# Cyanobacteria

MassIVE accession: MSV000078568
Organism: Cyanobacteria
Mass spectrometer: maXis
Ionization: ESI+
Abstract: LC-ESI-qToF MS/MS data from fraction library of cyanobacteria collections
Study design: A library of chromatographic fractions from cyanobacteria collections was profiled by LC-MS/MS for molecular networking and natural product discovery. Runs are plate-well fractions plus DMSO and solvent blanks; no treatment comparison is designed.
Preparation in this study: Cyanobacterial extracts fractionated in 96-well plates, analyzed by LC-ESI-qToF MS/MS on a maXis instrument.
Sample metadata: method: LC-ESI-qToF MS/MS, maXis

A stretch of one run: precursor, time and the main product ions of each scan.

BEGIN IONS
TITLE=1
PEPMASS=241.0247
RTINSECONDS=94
162.973 100
180.986 15
211.788 12
222.203 12
160.969 11
182.978 11
142.015 11
97.066 10
105.032 9
200.002 8
224.136 8
175.055 8
201.872 8
123.145 8
173.031 8
163.972 8
205.194 7
223.026 7
215.956 7
143.940 7
164.969 5
END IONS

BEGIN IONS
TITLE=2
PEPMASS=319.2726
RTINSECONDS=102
162.973 100
240.987 72
241.988 12
180.985 11
163.980 8
184.949 7
303.204 6
153.831 6
265.201 6
164.968 6
179.965 6
136.969 6
259.028 5
271.926 5
235.078 5
242.987 5
243.724 5
287.886 5
288.095 5
130.130 4
182.979 4
149.965 4
219.176 4
255.838 4
242.130 4
301.212 4
END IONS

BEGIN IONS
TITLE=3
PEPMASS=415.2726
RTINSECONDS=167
219.100 100
220.106 17
149.066 15
401.083 11
64.032 10
172.025 10
189.095 9
240.091 9
269.092 9
275.103 9
242.084 9
281.096 9
120.899 9
263.106 9
158.081 8
364.080 8
54.008 8
108.091 8
237.112 8
247.041 8
280.129 8
311.112 8
378.194 8
345.985 8
378.144 8
385.061 8
198.115 7
219.247 7
223.086 7
266.045 7
323.204 7
137.046 7
193.083 7
221.087 7
206.090 7
229.166 7
END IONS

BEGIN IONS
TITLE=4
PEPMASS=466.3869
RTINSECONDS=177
412.284 100
337.250 51
430.295 37
413.286 25
431.295 21
338.250 21
213.165 20
319.243 19
448.307 18
241.196 14
185.131 14
449.321 13
209.132 12
152.059 12
222.112 12
463.227 12
464.250 12
247.051 11
199.119 11
437.110 11
319.273 11
446.205 11
322.124 11
412.404 11
464.335 11
107.932 10
123.117 10
217.092 10
332.047 10
385.205 10
409.169 10
119.094 10
309.097 10
406.192 10
414.290 10
117.067 10
END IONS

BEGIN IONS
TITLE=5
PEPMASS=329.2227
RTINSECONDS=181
327.152 100
313.180 47
213.126 41
287.127 39
311.169 33
252.106 32
286.135 31
109.063 31
251.101 30
151.153 30
259.132 30
271.164 30
166.079 29
235.148 29
326.212 29
327.111 29
318.168 28
184.049 28
319.148 28
119.084 27
145.059 27
177.075 27
183.128 26
205.080 26
207.131 26
217.069 26
261.102 26
241.165 25
255.139 25
142.081 25
157.109 25
185.120 24
302.145 24
224.109 24
233.120 24
234.139 24
END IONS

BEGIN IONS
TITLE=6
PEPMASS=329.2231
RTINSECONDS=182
327.154 100
272.133 45
253.102 44
215.106 38
292.123 36
211.082 35
301.169 34
289.125 33
211.149 32
274.100 31
163.074 29
179.088 28
250.116 28
162.069 28
178.131 27
213.134 27
291.160 27
295.144 27
215.059 26
313.180 26
189.091 26
207.097 26
273.083 26
274.149 26
283.080 26
309.270 26
137.071 25
276.156 25
219.107 24
227.112 24
271.110 24
113.059 24
252.950 24
253.159 24
185.134 23
190.086 23
END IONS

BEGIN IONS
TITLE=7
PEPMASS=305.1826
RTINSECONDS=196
303.153 100
303.118 68
176.994 53
135.043 51
289.178 50
241.110 48
187.099 46
218.047 40
186.075 38
219.088 38
217.096 36
269.053 35
48.910 34
108.064 34
152.944 34
215.191 34
245.115 34
109.030 33
259.888 33
283.105 33
233.033 32
258.085 32
285.208 32
133.018 32
136.074 32
194.072 32
217.122 32
229.070 32
212.154 31
225.076 31
226.071 31
118.979 30
235.067 30
264.169 30
264.897 30
276.134 30
END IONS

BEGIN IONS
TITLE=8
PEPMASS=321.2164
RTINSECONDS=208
162.973 100
240.986 56
319.223 34
319.154 28
180.985 23
163.976 20
164.967 18
242.979 17
184.128 16
235.063 15
245.080 15
129.076 15
163.072 14
199.105 14
189.872 13
182.001 13
247.161 13
224.151 13
167.972 12
216.137 12
305.173 12
197.824 12
245.102 12
304.155 12
133.098 12
168.070 12
241.981 11
244.990 11
137.090 11
254.107 11
319.124 11
319.182 11
221.128 10
234.134 10
302.111 10
173.091 10
END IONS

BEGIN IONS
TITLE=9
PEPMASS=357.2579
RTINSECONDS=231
355.187 100
339.197 33
220.930 31
238.119 27
307.228 27
146.054 25
278.155 25
355.131 24
171.116 23
226.991 23
227.069 22
344.218 22
133.100 21
154.074 21
280.120 21
176.053 21
277.110 21
212.157 21
261.041 21
343.189 21
201.023 20
216.115 20
220.038 20
274.117 20
275.047 20
307.152 20
258.127 20
264.108 20
270.236 19
279.191 19
246.079 19
281.187 19
92.938 18
163.986 18
251.115 18
312.170 18
END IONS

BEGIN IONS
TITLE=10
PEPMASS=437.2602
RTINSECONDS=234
388.744 100
359.054 79
396.687 71
249.182 70
393.652 68
401.083 64
319.131 63
344.657 59
365.844 59
371.104 59
224.068 58
416.257 57
435.338 57
320.095 55
325.236 55
372.163 55
395.182 55
426.777 54
157.050 53
322.182 53
342.186 53
435.297 53
223.106 51
170.964 50
224.977 50
269.112 50
289.141 50
310.232 50
419.244 50
337.118 49
396.251 49
303.129 47
307.228 47
317.026 47
318.165 47
367.125 47
END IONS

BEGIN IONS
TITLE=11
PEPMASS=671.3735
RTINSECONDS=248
553.240 100
525.246 95
584.263 61
554.246 54
598.233 50
585.276 39
597.238 32
535.218 22
551.223 22
521.219 21
526.247 21
669.240 20
569.236 20
669.309 18
568.258 16
611.246 16
603.028 16
527.247 16
583.248 15
270.917 15
465.176 15
593.237 14
185.142 14
355.190 13
352.084 12
524.225 12
531.785 12
355.135 12
403.121 12
539.257 12
343.118 11
504.216 11
544.129 11
552.220 11
599.289 11
155.085 11
END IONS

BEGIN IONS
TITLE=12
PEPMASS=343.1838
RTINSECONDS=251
300.167 100
290.109 93
305.126 54
323.218 54
275.136 51
260.106 50
304.103 47
196.123 46
266.217 46
101.017 45
153.080 45
289.042 45
300.060 45
318.185 45
185.009 44
299.167 44
320.141 44
272.104 43
220.930 42
278.994 42
283.175 41
263.138 40
298.139 39
341.211 39
317.235 38
237.090 36
277.060 36
313.094 36
160.127 35
269.128 35
301.164 35
END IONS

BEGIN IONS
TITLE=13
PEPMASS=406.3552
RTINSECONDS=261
109.062 100
319.181 100
298.009 96
354.154 93
101.007 91
212.258 91
357.145 91
249.088 84
343.177 84
203.082 82
324.916 82
301.216 79
356.006 79
357.201 79
370.108 79
313.162 77
290.187 75
337.074 75
363.165 75
317.044 73
347.170 73
149.090 70
167.104 70
375.155 70
211.062 68
338.918 68
353.102 68
353.151 68
225.010 66
226.964 66
321.075 66
145.101 64
365.117 64
404.244 63
403.239 57
307.193 52
END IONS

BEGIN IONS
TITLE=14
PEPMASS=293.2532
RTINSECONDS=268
275.193 100
96.080 70
216.106 68
109.066 65
274.901 62
102.092 61
220.044 61
255.973 58
214.919 57
291.103 56
142.117 52
149.029 51
226.949 51
251.071 51
291.144 51
276.210 49
233.185 48
160.128 47
213.010 47
137.155 46
215.135 46
274.198 44
END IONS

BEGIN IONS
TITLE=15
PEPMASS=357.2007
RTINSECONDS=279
357.201 100
355.186 48
268.097 39
310.386 38
165.024 37
242.078 37
279.204 37
331.185 37
315.196 35
327.134 34
281.190 33
323.007 33
181.111 32
332.201 32
355.233 31
154.074 30
267.160 30
129.063 28
232.071 28
307.197 27
195.099 25
259.128 25
END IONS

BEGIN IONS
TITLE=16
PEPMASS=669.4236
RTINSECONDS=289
357.148 100
358.146 32
567.256 21
666.387 15
134.080 14
187.045 12
313.293 12
628.135 12
408.165 11
446.177 11
341.058 11
487.189 11
167.068 10
569.401 10
605.260 10
535.226 10
595.251 10
229.076 10
343.207 10
427.662 10
517.222 9
633.368 9
579.220 9
601.266 9
226.955 9
413.185 9
514.117 9
398.183 9
626.824 9
631.372 9
515.734 9
533.101 9
151.070 8
218.100 8
578.263 8
647.216 8
END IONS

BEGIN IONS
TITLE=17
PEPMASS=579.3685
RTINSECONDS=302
353.267 100
354.262 48
291.194 39
249.000 30
215.141 29
291.039 29
292.198 29
309.209 23
466.118 23
513.307 23
323.140 22
175.130 22
422.161 22
437.209 21
376.943 21
214.984 20
346.030 20
421.150 20
540.099 20
486.526 20
352.172 19
341.059 19
355.264 19
436.681 18
497.122 18
555.225 18
371.215 18
188.130 17
559.246 17
149.015 17
230.987 17
251.194 17
324.917 17
383.267 17
472.195 17
373.120 16
END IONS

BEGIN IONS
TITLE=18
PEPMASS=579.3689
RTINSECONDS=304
353.267 100
354.270 55
291.192 49
230.991 33
500.723 26
251.195 24
372.271 24
341.049 23
435.107 22
504.082 21
573.121 20
389.129 20
501.257 20
422.440 19
451.227 19
481.098 19
542.632 19
380.122 19
387.157 19
434.195 19
433.237 18
313.172 18
324.702 18
215.145 17
230.059 17
396.287 17
292.195 17
450.927 17
555.145 17
566.726 17
442.146 17
515.101 17
561.260 17
577.400 17
249.007 16
487.237 16
END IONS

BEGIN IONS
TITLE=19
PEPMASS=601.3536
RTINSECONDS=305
270.982 100
286.983 97
313.173 77
490.180 77
241.067 73
320.997 73
333.216 68
544.292 68
536.253 66
599.374 65
309.195 63
488.105 63
337.926 61
253.068 60
318.964 60
396.465 60
515.576 60
567.271 60
164.128 58
454.102 58
495.123 58
559.096 56
599.254 56
598.255 53
499.104 47
522.217 44
END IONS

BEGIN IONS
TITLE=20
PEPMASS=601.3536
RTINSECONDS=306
270.988 100
357.151 68
129.052 41
210.959 40
227.126 40
313.264 40
369.022 40
423.671 40
478.748 40
307.092 39
582.256 39
218.132 38
304.132 38
434.173 38
598.255 38
168.959 37
415.267 37
325.229 36
417.147 36
580.336 35
581.267 35
583.250 35
496.669 34
599.549 34
479.218 33
508.236 33
539.239 33
599.367 33
523.987 32
583.284 32
297.227 32
297.137 31
435.185 31
599.248 26
599.311 25
345.020 21
END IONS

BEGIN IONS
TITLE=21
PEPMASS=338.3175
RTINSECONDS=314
225.100 100
194.913 83
286.130 70
258.859 68
177.131 67
74.926 64
187.102 64
222.005 62
301.209 62
143.075 60
289.818 60
336.169 59
263.124 57
333.169 57
336.216 57
248.966 56
301.170 54
END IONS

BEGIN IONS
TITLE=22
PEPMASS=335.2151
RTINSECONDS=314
268.117 100
318.247 88
239.099 86
258.283 86
266.016 84
281.016 82
261.163 80
158.931 79
316.704 71
148.125 68
335.213 68
320.252 66
268.169 64
265.150 62
END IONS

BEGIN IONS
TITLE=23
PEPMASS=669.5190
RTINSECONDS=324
667.238 100
539.224 49
595.255 39
562.168 34
544.367 31
351.680 29
652.208 28
655.307 28
553.237 27
291.077 27
639.247 27
414.830 26
571.726 25
529.194 24
649.269 24
653.215 24
410.262 23
560.758 23
441.327 23
582.252 23
240.156 22
520.259 22
229.053 22
578.219 22
255.175 21
281.194 21
336.009 21
466.875 21
623.223 21
324.121 21
502.716 21
575.252 21
651.314 21
667.467 21
453.110 20
490.335 20
END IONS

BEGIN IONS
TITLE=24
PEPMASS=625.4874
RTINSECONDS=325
288.927 100
487.959 87
107.086 79
199.106 78
313.226 74
574.676 74
607.819 74
438.347 71
460.067 69
492.254 69
248.885 68
288.168 68
349.191 66
356.869 66
330.849 65
341.194 65
164.085 63
288.137 63
455.295 63
563.245 63
555.099 62
307.131 60
385.281 60
466.179 59
622.607 59
489.234 57
593.344 57
535.201 56
287.142 54
552.257 54
610.236 54
605.290 53
623.333 53
428.862 51
591.688 51
607.250 51
END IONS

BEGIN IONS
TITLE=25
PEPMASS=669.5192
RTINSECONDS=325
313.279 100
667.247 66
535.233 62
669.519 47
580.194 45
137.170 42
523.191 42
262.929 40
474.253 40
475.150 40
543.175 39
667.312 38
367.186 37
265.997 36
451.037 36
498.331 35
91.883 35
152.067 33
528.192 33
548.205 33
158.102 32
190.999 32
561.174 32
570.323 32
516.250 31
613.085 31
637.292 31
137.058 31
150.096 31
554.243 31
229.125 30
302.050 30
357.195 28
464.093 28
590.096 28
590.807 28
END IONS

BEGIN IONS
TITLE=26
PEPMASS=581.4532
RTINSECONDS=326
494.672 100
565.292 97
392.932 95
419.207 95
557.235 95
537.527 91
389.122 89
563.737 89
205.090 86
193.989 84
396.149 82
374.795 81
230.114 79
267.847 79
343.212 79
554.359 79
304.150 77
417.262 77
524.699 75
579.365 75
334.133 74
455.826 74
346.149 72
226.946 70
268.131 70
230.990 68
493.226 68
336.148 67
502.145 67
507.206 67
303.137 65
512.202 65
565.355 65
264.128 63
461.161 63
474.934 63
END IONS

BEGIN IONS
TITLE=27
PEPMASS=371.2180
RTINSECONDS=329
371.222 100
133.098 82
329.225 77
295.189 76
332.842 76
294.253 73
291.199 71
328.202 67
214.923 65
284.087 65
293.035 65
139.083 61
369.167 61
269.060 58
324.856 58
179.038 56
359.255 56
233.191 55
329.188 53
346.211 53
354.192 53
END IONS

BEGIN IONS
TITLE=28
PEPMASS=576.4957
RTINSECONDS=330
559.377 100
371.155 69
119.051 68
121.063 63
540.039 55
163.113 52
49.930 49
147.080 49
253.157 49
507.218 49
238.761 48
235.128 47
424.905 47
422.963 46
305.132 44
495.309 44
548.237 44
560.471 43
189.166 42
425.907 42
428.651 42
177.943 41
258.146 41
502.104 41
221.134 40
231.141 40
255.063 40
294.191 40
317.027 40
211.775 39
432.156 39
439.167 39
445.273 39
510.230 39
171.064 38
377.225 38
END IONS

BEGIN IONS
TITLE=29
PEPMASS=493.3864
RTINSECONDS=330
383.154 100
424.181 54
403.161 40
214.118 36
425.673 36
331.167 31
442.150 30
301.130 29
369.139 29
430.159 28
381.189 28
107.047 27
316.135 27
434.297 27
491.260 27
409.178 26
279.217 25
402.168 25
417.151 25
423.172 25
325.118 25
130.017 24
156.074 24
387.140 24
419.157 24
433.125 24
303.126 23
429.166 23
473.238 23
365.147 23
366.141 23
384.164 23
171.062 22
395.103 22
401.168 22
410.161 22
END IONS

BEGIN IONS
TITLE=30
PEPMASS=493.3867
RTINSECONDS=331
424.179 100
365.145 96
383.152 90
171.060 84
406.174 80
419.176 75
366.146 73
491.300 69
442.189 67
426.141 65
335.097 63
288.920 61
483.716 61
401.167 60
484.239 55
369.153 53
184.099 52
402.667 52
403.230 49
152.959 48
418.486 48
381.187 47
426.179 47
142.061 46
300.909 46
214.115 45
336.034 45
145.101 44
367.151 44
387.173 44
447.027 44
465.564 44
416.160 43
472.200 43
219.212 42
240.131 42
END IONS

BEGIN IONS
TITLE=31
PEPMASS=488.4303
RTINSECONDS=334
365.146 100
383.155 96
442.194 56
401.164 52
472.335 50
419.176 48
424.183 44
471.330 36
359.207 35
406.172 26
420.178 23
366.153 21
384.157 21
147.081 17
133.085 16
421.179 15
446.182 14
288.922 14
406.775 14
365.190 13
477.139 12
233.192 11
298.316 11
316.192 11
151.141 10
360.209 10
470.304 10
183.106 10
253.141 10
367.091 10
407.342 10
448.509 10
415.325 10
221.141 9
257.099 9
367.156 9
END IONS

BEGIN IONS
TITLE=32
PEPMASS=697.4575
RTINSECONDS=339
371.162 100
372.164 19
373.155 13
226.982 7
658.797 6
258.083 6
389.162 6
569.117 6
459.168 6
239.158 6
243.046 6
220.937 6
680.524 6
694.319 6
285.139 5
295.166 5
315.315 5
607.202 5
380.265 5
313.272 5
333.977 5
425.223 5
512.167 5
671.443 5
294.247 5
371.224 5
599.266 5
625.263 5
693.303 5
645.356 5
221.174 5
323.209 5
344.130 5
346.205 5
350.178 5
392.230 5
END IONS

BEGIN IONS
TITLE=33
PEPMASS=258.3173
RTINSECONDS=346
256.265 100
215.860 65
119.110 53
88.064 51
135.877 51
219.148 49
149.134 47
158.929 46
189.167 46
238.085 44
113.129 43
138.097 42
223.110 41
136.851 40
195.831 39
170.092 38
213.211 38
207.169 37
123.115 36
END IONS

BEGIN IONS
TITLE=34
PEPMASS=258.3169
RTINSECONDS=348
256.262 100
140.915 98
157.063 89
167.911 84
189.038 81
240.267 76
218.974 74
188.977 71
229.285 71
174.977 69
219.100 66
179.959 63
160.988 61
182.991 61
119.086 60
238.251 58
256.302 44
END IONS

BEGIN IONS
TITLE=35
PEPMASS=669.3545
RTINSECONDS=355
371.162 100
667.243 88
372.157 82
539.222 79
523.177 76
568.235 57
553.211 56
467.204 52
185.089 51
429.716 51
540.229 51
551.233 50
495.244 50
638.228 46
192.002 44
619.454 44
445.186 43
653.230 42
147.081 41
534.845 41
491.191 40
507.202 40
534.224 40
549.716 40
629.270 40
651.300 40
367.995 39
410.860 39
573.122 39
624.009 39
494.363 38
507.399 38
488.170 37
521.187 37
288.912 36
506.190 36
END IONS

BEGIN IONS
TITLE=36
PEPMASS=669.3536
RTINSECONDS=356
568.229 100
553.204 78
539.229 64
667.236 63
533.210 40
553.240 34
534.227 33
561.929 33
523.195 33
263.130 32
502.338 29
540.223 29
667.318 29
227.127 29
462.205 29
505.201 28
578.193 28
629.275 27
371.198 26
111.041 26
187.059 25
412.196 25
555.236 25
559.196 25
579.107 25
173.090 25
309.147 25
313.276 25
552.240 25
564.194 25
588.204 25
189.128 24
407.216 24
492.235 24
517.223 24
595.339 24
END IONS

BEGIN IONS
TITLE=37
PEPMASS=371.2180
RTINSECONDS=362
242.113 100
185.024 85
345.194 83
232.020 81
148.007 80
345.990 80
344.190 75
181.055 70
332.175 67
221.046 62
346.208 62
144.912 59
312.164 59
272.161 58
243.819 56
334.111 56
342.221 56
215.171 52
328.199 52
330.976 52
285.838 51
329.199 49
END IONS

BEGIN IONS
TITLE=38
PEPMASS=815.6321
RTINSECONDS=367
333.199 100
158.994 87
111.052 84
355.182 84
147.081 82
416.274 81
695.294 77
738.238 76
113.057 73
259.097 73
213.156 71
251.141 71
379.106 71
813.328 71
397.176 69
117.989 68
129.075 68
157.100 68
257.137 68
471.263 68
515.337 68
561.339 68
812.114 68
223.098 64
402.001 64
125.093 63
267.186 63
271.209 63
301.082 63
355.400 63
489.173 63
523.333 63
528.220 63
539.226 63
754.461 63
811.337 63
END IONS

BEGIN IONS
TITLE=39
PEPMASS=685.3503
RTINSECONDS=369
683.433 100
598.238 32
565.206 19
599.246 17
371.158 9
683.231 8
569.227 6
150.099 6
557.800 6
585.326 6
483.832 6
516.176 6
596.221 6
277.141 6
445.741 6
581.196 6
610.284 6
543.802 6
553.072 6
600.264 6
337.079 5
575.440 5
675.064 5
314.115 5
367.156 5
600.225 5
519.693 5
538.215 5
554.217 5
309.182 5
324.086 5
534.533 5
626.219 5
629.700 5
683.154 5
311.925 5
END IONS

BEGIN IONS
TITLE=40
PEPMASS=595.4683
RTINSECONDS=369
466.498 100
224.817 96
201.080 89
142.949 84
278.202 84
232.093 80
350.137 80
506.821 80
220.937 78
317.184 76
555.255 76
557.259 75
245.123 73
444.851 73
512.072 73
284.159 71
419.208 71
332.190 69
523.839 69
387.664 67
431.223 67
203.063 65
131.083 64
549.241 44
END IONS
